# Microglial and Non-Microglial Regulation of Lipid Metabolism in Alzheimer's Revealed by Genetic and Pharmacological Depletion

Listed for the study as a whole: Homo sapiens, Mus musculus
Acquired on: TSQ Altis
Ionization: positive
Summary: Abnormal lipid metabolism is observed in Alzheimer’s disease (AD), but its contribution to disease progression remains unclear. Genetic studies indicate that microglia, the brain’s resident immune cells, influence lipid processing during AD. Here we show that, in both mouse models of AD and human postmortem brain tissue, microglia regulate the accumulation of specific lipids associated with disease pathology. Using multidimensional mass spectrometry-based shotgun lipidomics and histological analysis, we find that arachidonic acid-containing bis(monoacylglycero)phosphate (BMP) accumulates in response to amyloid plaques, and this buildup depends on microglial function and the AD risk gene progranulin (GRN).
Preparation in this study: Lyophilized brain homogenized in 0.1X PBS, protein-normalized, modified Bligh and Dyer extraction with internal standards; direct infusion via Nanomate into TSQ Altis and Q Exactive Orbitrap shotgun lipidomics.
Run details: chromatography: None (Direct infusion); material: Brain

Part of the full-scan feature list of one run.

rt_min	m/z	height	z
6.35	729.4	2.4e5	-
6.35	664.8	2.4e5	-
6.37	916.6	3.0e5	-
6.38	603.9	3.6e5	-
6.38	828.3	3.5e5	-
6.38	882.5	3.0e5	-
6.38	707.3	2.9e5	-
6.38	901.8	2.8e5	-
6.38	970.6	2.8e5	-
6.38	728.6	2.6e5	-
6.39	730.1	3.2e5	-
6.39	646.4	2.8e5	-
6.39	716.0	2.7e5	-
6.39	906.6	2.6e5	-
6.39	875.3	2.5e5	-
6.41	780.9	5.0e5	-
6.41	903.6	2.5e5	-
6.42	644.8	3.7e5	-
6.43	603.5	4.5e5	-
6.43	730.5	3.2e5	-
6.43	745.8	2.6e5	-
6.43	703.1	2.6e5	-
6.43	847.8	2.6e5	-
6.45	911.5	3.1e5	-
6.45	892.9	2.8e5	-
6.45	955.5	2.5e5	-
6.45	687.3	2.5e5	-
6.46	779.7	4.4e5	-
6.46	875.7	3.7e5	-
6.47	611.2	4.4e5	-
6.47	662.7	2.6e5	-
6.49	666.6	3.0e5	-
6.50	886.6	2.5e5	-
6.51	925.5	3.3e5	-
6.51	615.3	2.6e5	-
6.53	759.2	3.2e5	-
6.54	758.2	3.1e5	-
6.54	634.0	2.8e5	-
6.54	618.9	2.6e5	-
6.54	621.4	2.6e5	-
6.55	636.5	3.3e5	-
6.55	953.4	2.7e5	-
6.55	717.4	2.6e5	-
6.55	641.0	2.5e5	-
6.57	672.7	2.6e5	-
6.57	891.8	2.5e5	-
6.57	690.4	2.5e5	-
6.58	638.8	2.8e5	-
6.59	897.5	5.5e5	-
6.59	732.6	3.7e5	-
6.59	865.1	2.8e5	-
6.59	912.6	2.8e5	-
6.61	867.4	3.0e5	-
6.62	671.4	4.3e5	-
6.62	707.7	3.1e5	-
6.63	684.8	4.9e5	1
6.63	904.2	2.9e5	-
6.63	998.6	2.6e5	-
6.65	691.4	4.7e5	-
6.65	697.7	2.4e5	-
6.66	746.9	3.1e5	-
6.66	730.2	3.0e5	-
6.66	785.0	2.5e5	-
6.67	996.5	5.0e5	-
6.67	601.4	3.5e5	1
6.67	995.2	3.0e5	-
6.67	618.6	2.8e5	-
6.69	747.5	3.4e5	-
6.69	981.8	3.3e5	-
6.69	778.0	2.7e5	-
6.69	913.3	2.6e5	-
6.69	744.9	2.4e5	-
6.70	688.8	2.4e5	-
6.71	732.3	2.5e5	-
6.73	699.0	3.2e5	-
6.73	873.5	2.7e5	-
6.73	868.2	2.7e5	-
6.74	890.1	3.2e5	-
6.75	925.8	2.5e5	-
6.77	846.5	4.1e5	-
6.77	655.9	2.5e5	-
6.78	746.4	4.3e5	-
6.78	905.2	3.4e5	-
6.78	730.2	2.6e5	-
6.79	609.8	3.1e5	-
6.81	719.3	3.4e5	-
6.81	938.2	3.3e5	-
6.81	721.4	3.0e5	-
6.81	966.2	2.4e5	-
6.82	854.1	3.9e5	-
6.82	603.8	3.8e5	-
6.83	750.8	3.4e5	-
6.85	978.1	3.4e5	-
6.86	608.9	3.1e5	-
6.86	635.0	2.9e5	-
6.87	777.3	3.8e5	-
6.87	664.8	2.7e5	-
6.89	778.0	3.4e5	-
6.90	645.8	3.8e5	-
6.90	605.0	2.5e5	-
